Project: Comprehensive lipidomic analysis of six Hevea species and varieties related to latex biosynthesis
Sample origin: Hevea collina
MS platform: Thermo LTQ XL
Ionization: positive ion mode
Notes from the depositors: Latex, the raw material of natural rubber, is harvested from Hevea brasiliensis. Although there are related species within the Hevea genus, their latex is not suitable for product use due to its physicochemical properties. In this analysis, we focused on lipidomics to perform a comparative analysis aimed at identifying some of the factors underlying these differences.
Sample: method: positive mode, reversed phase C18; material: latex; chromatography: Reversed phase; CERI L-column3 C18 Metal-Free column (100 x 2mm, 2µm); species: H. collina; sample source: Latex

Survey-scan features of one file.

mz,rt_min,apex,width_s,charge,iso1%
415.1,13.96,3.2e3,53,-,-
313.3,13.99,2.5e3,10,-,-
738.2,13.99,2.4e3,12,-,-
341.1,14.01,6.8e3,9,-,-
467.3,14.01,3.7e3,21,-,-
221.1,14.01,3.6e3,150,-,-
616.5,14.05,7.7e3,10,-,-
395.4,14.11,3.2e3,12,-,-
1202.8,14.11,2.8e3,11,-,-
1002.7,14.11,2.8e3,11,-,-
313.3,14.15,3.3e3,20,-,-
466.5,14.15,2.4e3,9,-,-
716.2,14.16,7.6e3,350,-,-
791.2,14.16,4.1e3,90,-,-
341.1,14.17,6.3e3,11,-,-
687.2,14.17,3.7e3,21,-,-
532.4,14.17,3.1e3,8,-,-
807.2,14.17,2.4e3,11,-,-
349.2,14.19,2.9e3,10,-,-
858.7,14.19,2.8e3,14,-,-
359.0,14.20,4.5e3,28,-,-
312.3,14.20,2.8e3,9,-,-
340.3,14.20,2.8e3,5,-,-
331.2,14.21,2.7e3,16,-,-
489.3,14.21,2.6e3,4,-,-
960.8,14.21,2.5e3,5,-,-
756.5,14.21,2.3e3,3,-,-
717.2,14.21,1.9e3,8,-,-
641.4,14.23,4.5e3,3,-,-
297.1,14.23,2.8e3,21,-,-
223.1,14.24,6.1e3,126,-,-
519.2,14.24,3.8e3,39,-,-
208.6,14.24,1.5e3,15,-,-
219.2,14.29,4.2e3,34,-,-
1146.6,14.29,2.8e3,55,-,-
487.3,14.36,2.5e3,33,-,-
398.4,14.43,8.6e3,17,-,-
299.1,14.49,6.2e3,40,-,-
737.2,14.49,3.9e3,39,-,-
327.2,14.65,7.0e3,39,-,-
612.5,14.68,6.7e3,8,-,-
299.1,14.68,5.2e3,74,-,-
227.1,14.68,1.2e3,28,-,-
441.3,14.71,2.7e3,31,-,-
340.3,14.74,7.9e3,18,-,-
1016.7,14.81,2.3e3,31,-,-
349.2,14.81,2.1e3,58,-,-
372.1,14.87,2.1e3,28,-,-
249.1,15.01,2.2e3,23,-,-
653.4,15.08,3.8e3,12,-,-
203.1,15.08,2.9e3,90,-,-
738.2,15.08,2.8e3,38,-,-
430.1,15.08,2.6e3,58,-,-
281.1,15.09,3.8e3,70,-,-
231.2,15.09,3.2e3,93,-,-
1129.9,15.12,5.6e3,102,-,-
498.2,15.12,1.9e3,24,-,-
792.2,15.15,3.6e3,46,-,-
315.3,15.15,2.8e3,46,-,-
359.0,15.20,5.3e3,138,-,-
424.3,15.25,1.0e4,13,-,-
837.6,15.25,7.9e3,16,-,-
209.1,15.25,3.0e3,62,-,-
297.1,15.25,2.7e3,55,-,-
680.5,15.25,1.7e3,13,-,-
801.6,15.32,7.0e3,18,1,62
822.5,15.42,2.3e3,22,-,-
487.3,15.42,2.1e3,63,-,-
737.2,15.47,4.1e3,203,-,-
1031.5,15.47,2.0e3,25,-,-
851.6,15.51,7.7e3,13,-,-
871.5,15.58,8.6e3,14,1,48
519.2,15.58,4.3e3,100,-,-
520.4,15.71,3.2e3,26,-,-
225.0,15.71,2.8e3,41,-,-
283.3,15.78,3.2e3,26,-,-
696.5,15.85,9.8e3,10,-,-
545.4,15.85,9.6e3,16,-,-
640.6,15.85,8.7e3,26,-,-
411.3,15.85,5.1e3,17,-,-
249.1,15.85,2.0e3,19,-,-
331.2,15.92,2.9e3,32,-,-
430.1,15.92,2.2e3,41,-,-
341.1,15.95,6.0e3,35,-,-
281.1,15.95,4.4e3,112,-,-
221.1,15.95,3.1e3,43,-,-
299.1,16.01,5.3e3,15,-,-
1146.6,16.01,2.7e3,13,-,-
427.2,16.15,3.0e3,11,-,-
259.5,16.15,1.4e3,19,-,-
341.1,16.16,6.2e3,48,-,-
297.1,16.16,3.2e3,20,-,-
991.6,16.16,2.7e3,12,-,-
313.3,16.17,2.6e3,12,-,-
221.1,16.19,3.2e3,60,-,-
886.5,16.22,7.1e3,6,-,-
299.1,16.22,5.7e3,197,-,-
219.2,16.22,4.3e3,54,-,-
427.2,16.22,4.3e3,8,-,-
790.4,16.22,4.0e3,78,-,-
639.2,16.22,2.6e3,42,-,-
841.5,16.25,9.6e3,11,1,48
707.4,16.25,8.4e3,16,1,55
887.5,16.25,7.6e3,11,-,-
858.5,16.25,5.6e3,12,1,75
519.2,16.25,4.5e3,109,-,-
573.4,16.25,3.9e3,46,-,-
687.2,16.25,3.4e3,62,-,-
315.2,16.25,1.9e3,12,-,-
714.5,16.35,5.4e3,13,-,-
534.5,16.35,4.4e3,19,-,-
752.5,16.35,3.3e3,14,-,-
487.3,16.35,2.5e3,30,-,-
1182.8,16.42,6.9e3,19,1,100
810.6,16.42,5.9e3,18,-,-
726.5,16.42,2.3e3,15,-,-
413.3,16.42,2.0e3,18,-,-
815.5,16.47,6.1e3,19,-,-
884.3,16.47,2.9e3,42,-,-
283.2,16.47,2.8e3,41,-,-
225.0,16.54,2.0e3,29,-,-
368.4,16.67,5.6e3,12,-,-
516.4,16.67,4.7e3,24,-,-
575.5,16.67,3.1e3,15,-,-
219.2,16.74,4.3e3,68,-,-
532.3,16.74,2.6e3,40,-,-
1236.8,16.81,9.0e3,14,1,92
341.1,16.81,5.3e3,24,-,-
662.5,16.91,6.7e3,16,-,-
249.1,16.91,2.8e3,16,-,-
368.4,16.94,3.9e3,26,-,-
281.1,16.94,3.8e3,106,-,-
599.5,16.94,3.5e3,12,-,-
532.4,16.94,2.8e3,14,-,-
311.3,17.01,3.2e3,21,-,-
569.3,17.08,8.3e3,26,-,-
547.4,17.08,7.9e3,12,-,-
1254.8,17.08,5.4e3,21,1,74
357.1,17.08,3.0e3,37,-,-
349.2,17.08,2.1e3,33,-,-
445.1,17.15,6.0e3,50,-,-
791.5,17.15,3.0e3,49,-,-
767.3,17.22,2.2e3,36,-,-
812.6,17.29,8.3e3,25,1,39
667.5,17.35,9.8e3,20,-,-
698.2,17.35,5.0e3,83,-,-
818.6,17.35,2.3e3,20,-,-
341.1,17.42,5.2e3,12,-,-
939.6,17.42,3.9e3,20,-,-
415.0,17.49,6.2e3,154,-,-
225.0,17.49,2.4e3,95,-,-
965.6,17.52,9.2e3,19,-,-
690.5,17.52,7.2e3,19,1,41
497.2,17.52,5.3e3,114,-,-
549.5,17.52,4.4e3,23,-,-
884.3,17.52,3.2e3,36,-,-
695.5,17.52,2.9e3,28,-,-
960.7,17.55,6.9e3,11,1,58
792.2,17.55,5.8e3,75,-,-
575.5,17.61,7.5e3,19,1,43
716.5,17.61,4.4e3,17,-,-
790.4,17.61,4.2e3,23,-,-
762.3,17.61,4.1e3,94,-,-
231.1,17.61,2.0e3,40,-,-
544.5,17.74,6.3e3,16,-,-
580.5,17.74,6.3e3,16,-,-
660.5,17.74,3.3e3,20,-,-
487.3,17.74,2.7e3,32,-,-
639.2,17.74,2.6e3,41,-,-
359.0,17.81,4.9e3,88,-,-
249.1,17.81,2.5e3,40,-,-
221.1,17.88,3.5e3,46,-,-
504.1,17.88,2.2e3,57,-,-
530.4,17.91,5.0e3,16,-,-
341.1,17.96,5.6e3,38,-,-
223.1,17.96,5.4e3,152,-,-
884.3,18.01,2.8e3,33,-,-
349.2,18.01,2.2e3,16,-,-
356.3,18.08,8.0e3,24,-,-
281.1,18.08,3.5e3,38,-,-
549.4,18.15,9.6e3,19,-,-
1196.8,18.15,3.1e3,13,-,-
813.2,18.15,2.8e3,30,-,-
607.4,18.20,8.5e3,12,-,-
745.3,18.20,4.1e3,201,-,-
999.3,18.20,3.6e3,17,-,-
487.2,18.20,2.2e3,14,-,-
748.6,18.23,6.6e3,11,-,-
537.5,18.28,1.0e4,14,1,36
429.1,18.28,7.0e3,313,-,-
726.5,18.28,3.1e3,11,-,-
297.1,18.28,2.7e3,11,-,-
704.5,18.29,9.0e3,35,1,54
643.5,18.29,7.6e3,15,-,-
883.3,18.29,5.4e3,110,-,-
665.5,18.29,4.9e3,11,-,-
964.6,18.29,4.6e3,9,-,-
1028.6,18.37,7.6e3,13,1,103
849.5,18.37,5.4e3,14,-,-
941.6,18.37,4.5e3,13,-,-
687.2,18.37,2.8e3,19,-,-
1000.6,18.44,9.4e3,13,1,77
359.0,18.44,5.5e3,28,-,-
638.6,18.44,2.8e3,26,-,-
790.4,18.51,4.1e3,50,-,-
415.1,18.51,3.7e3,150,-,-
371.1,18.58,9.4e3,81,-,-
209.1,18.58,3.6e3,68,-,-
249.1,18.58,3.1e3,75,-,-
753.5,18.71,7.7e3,28,-,-
341.1,18.77,7.9e3,36,-,-
401.1,18.84,7.1e3,52,-,-
603.5,18.91,7.8e3,41,-,-
519.2,18.98,6.6e3,40,-,-
219.2,18.98,5.5e3,118,-,-
497.2,18.98,4.8e3,33,-,-
752.4,19.11,5.2e3,16,-,-
487.3,19.11,2.5e3,36,-,-
683.5,19.18,9.4e3,20,1,32
729.4,19.18,8.5e3,16,-,-
690.6,19.18,8.0e3,16,-,-
337.2,19.18,6.9e3,39,-,-
221.1,19.18,3.6e3,32,-,-
779.6,19.18,2.0e3,25,-,-
808.2,19.25,5.2e3,41,-,-
445.1,19.25,4.3e3,48,-,-
762.3,19.25,4.3e3,44,-,-
209.1,19.25,3.7e3,40,-,-
813.2,19.25,2.7e3,24,-,-
597.3,19.25,2.3e3,32,-,-
740.5,19.32,7.4e3,16,-,-
746.6,19.32,5.3e3,21,-,-
223.1,19.32,5.0e3,44,-,-
767.3,19.32,2.4e3,41,-,-
613.5,19.39,4.7e3,15,-,-
327.2,19.39,4.2e3,37,-,-
1004.3,19.39,3.1e3,28,-,-
807.2,19.45,6.3e3,78,-,-
383.3,19.45,6.2e3,15,-,-
1011.5,19.45,4.5e3,44,-,-
884.3,19.45,4.0e3,40,-,-
349.2,19.45,2.8e3,28,-,-
281.1,19.52,3.6e3,40,-,-
225.0,19.52,3.2e3,36,-,-
523.5,19.57,4.2e3,24,-,-
659.5,19.64,6.2e3,38,-,-
708.4,19.76,7.8e3,15,-,-
209.1,20.02,4.6e3,61,-,-
519.2,20.02,4.3e3,20,-,-
429.1,20.16,9.1e3,48,-,-
365.3,20.16,8.5e3,20,-,-
1059.8,20.16,5.7e3,16,-,-
299.0,20.16,5.5e3,32,-,-
1030.8,20.16,5.4e3,16,-,-
281.1,20.16,4.7e3,41,-,-
221.0,20.16,4.0e3,69,-,-
595.2,20.22,5.9e3,20,-,-
1032.8,20.22,5.8e3,24,-,-
415.1,20.22,4.5e3,200,-,-
716.2,20.29,6.5e3,77,-,-
705.5,20.36,8.3e3,16,-,-
780.6,20.36,5.6e3,16,-,-
519.2,20.36,4.8e3,65,-,-
767.3,20.36,3.2e3,28,-,-
737.2,20.42,4.0e3,90,-,-
712.6,20.42,2.6e3,24,-,-
790.4,20.49,4.3e3,61,-,-
793.2,20.49,2.1e3,37,-,-
631.5,20.56,7.0e3,16,-,-
1040.8,20.56,6.3e3,16,-,-
445.1,20.56,5.0e3,168,-,-
537.5,20.56,4.1e3,28,-,-
1142.6,20.63,7.1e3,20,-,-
728.6,20.63,5.1e3,45,-,-
1144.6,20.63,5.0e3,20,-,-
601.5,20.70,8.0e3,25,-,-
636.6,20.70,3.9e3,25,-,-
598.6,20.77,5.8e3,16,-,-
719.5,20.77,5.3e3,20,-,-
225.0,20.77,2.1e3,33,-,-
883.2,20.83,7.4e3,65,-,-
219.2,20.83,3.9e3,81,-,-
281.1,20.83,3.8e3,94,-,-
714.6,20.83,3.5e3,33,-,-
565.6,20.90,8.5e3,12,-,-
596.2,20.90,3.6e3,89,-,-
297.1,20.90,2.6e3,41,-,-
825.6,20.97,6.8e3,21,-,-
503.1,20.97,5.1e3,196,-,-
813.2,20.97,4.4e3,135,-,-
1051.7,21.04,1.0e4,21,1,84
654.6,21.04,1.0e4,16,-,-
959.7,21.04,7.6e3,20,1,57
1002.7,21.04,5.6e3,25,-,-
676.6,21.04,5.5e3,12,-,-
1012.7,21.11,7.3e3,20,-,-
1050.7,21.11,4.8e3,20,-,-
992.7,21.11,4.0e3,33,-,-
767.3,21.11,4.0e3,41,-,-
743.6,21.11,3.4e3,37,-,-
671.5,21.24,9.5e3,16,1,55
694.6,21.24,8.5e3,20,1,38
687.5,21.24,7.7e3,29,-,-
365.3,21.24,4.6e3,20,-,-
307.2,21.31,8.6e3,20,-,-
503.1,21.31,7.8e3,45,-,-
359.0,21.31,7.5e3,106,-,-
784.7,21.38,9.5e3,29,1,60
761.6,21.38,9.1e3,16,-,-
551.5,21.38,8.1e3,24,1,30
756.6,21.38,8.1e3,37,-,-
341.1,21.38,7.1e3,98,-,-
716.2,21.38,7.0e3,119,-,-
483.4,21.38,6.3e3,16,-,-
591.4,21.38,4.9e3,21,-,-
249.1,21.38,3.5e3,200,-,-
597.3,21.38,2.8e3,103,-,-
666.6,21.45,3.6e3,21,-,-
203.2,21.45,2.5e3,82,-,-
339.3,21.52,9.3e3,29,-,-
577.5,21.52,4.1e3,25,-,-
475.4,21.58,1.0e4,16,-,-
419.4,21.58,9.8e3,21,-,-
663.6,21.58,6.9e3,16,1,56
219.2,21.58,4.6e3,25,-,-
1013.8,21.58,3.3e3,25,-,-
1079.3,21.58,3.1e3,33,-,-
427.2,21.58,3.0e3,33,-,-
360.0,21.58,3.0e3,33,-,-
231.1,21.58,1.6e3,33,-,-
299.1,21.65,5.4e3,142,-,-
668.6,21.65,5.1e3,16,-,-
487.3,21.65,4.1e3,94,-,-
995.7,21.72,1.0e4,21,-,-
638.6,21.72,9.1e3,21,-,-
1040.8,21.72,8.9e3,37,1,82
1310.8,21.72,6.1e3,21,-,-
951.7,21.72,2.6e3,21,-,-
337.3,21.79,1.0e4,16,-,-
659.5,21.79,9.8e3,16,-,-
666.6,21.79,7.3e3,16,-,-
519.2,21.79,4.4e3,70,-,-
790.4,21.79,3.7e3,29,-,-
853.6,21.99,4.9e3,53,-,-
1002.7,21.99,4.6e3,16,-,-
397.4,21.99,3.0e3,29,-,-
898.7,22.06,7.0e3,16,-,-
1281.8,22.06,6.3e3,16,-,-
790.4,22.06,4.5e3,78,-,-
519.2,22.06,3.5e3,74,-,-
355.3,22.06,2.9e3,98,-,-
721.6,22.06,2.2e3,29,-,-
670.6,22.13,1.0e4,12,-,-
887.6,22.13,8.8e3,16,-,-
1277.9,22.13,7.3e3,16,-,-
910.7,22.13,6.5e3,29,-,-
756.7,22.13,2.3e3,29,-,-
1010.5,22.20,9.9e3,298,-,-
832.2,22.20,5.1e3,21,-,-
770.7,22.20,3.4e3,33,-,-
225.0,22.20,2.8e3,119,-,-
281.1,22.27,5.1e3,53,-,-
902.7,22.34,8.1e3,21,1,83
885.3,22.34,2.9e3,45,-,-
408.8,22.40,9.9e3,25,-,-
453.3,22.40,8.9e3,12,-,-
784.7,22.47,7.9e3,25,1,53
814.2,22.47,3.7e3,115,-,-
579.5,22.47,3.6e3,33,-,-
203.7,22.47,1.3e3,41,-,-
953.7,22.54,8.3e3,16,-,-
789.6,22.54,6.2e3,29,-,-
621.2,22.54,2.4e3,45,-,-
989.7,22.61,8.4e3,25,1,55
596.2,22.61,3.4e3,58,-,-
829.2,22.61,2.9e3,53,-,-
858.7,22.68,1.0e4,29,1,55
854.7,22.68,8.2e3,12,-,-
605.5,22.68,5.6e3,17,-,-
859.7,22.68,3.7e3,37,-,-
666.6,22.75,8.4e3,21,-,-
831.7,22.75,4.4e3,17,-,-
928.3,22.75,2.8e3,41,-,-
1278.9,22.82,8.3e3,16,-,-
1003.8,22.82,5.0e3,29,-,-
763.4,22.82,3.1e3,70,-,-
519.2,22.88,5.4e3,45,-,-
935.7,22.88,4.7e3,33,-,-
513.8,22.88,3.5e3,21,-,-
1444.4,22.95,6.5e3,20,-,-
1079.3,22.95,5.8e3,58,-,-
460.3,22.95,4.0e3,20,-,-
975.3,22.95,2.6e3,20,-,-
1303.2,22.95,2.2e3,33,-,-
497.2,23.02,7.1e3,172,-,-
595.2,23.02,6.9e3,176,-,-
1004.3,23.02,6.5e3,138,1,41
790.4,23.02,6.3e3,21,-,-
468.3,23.02,5.7e3,16,-,-
901.8,23.02,5.2e3,21,-,-
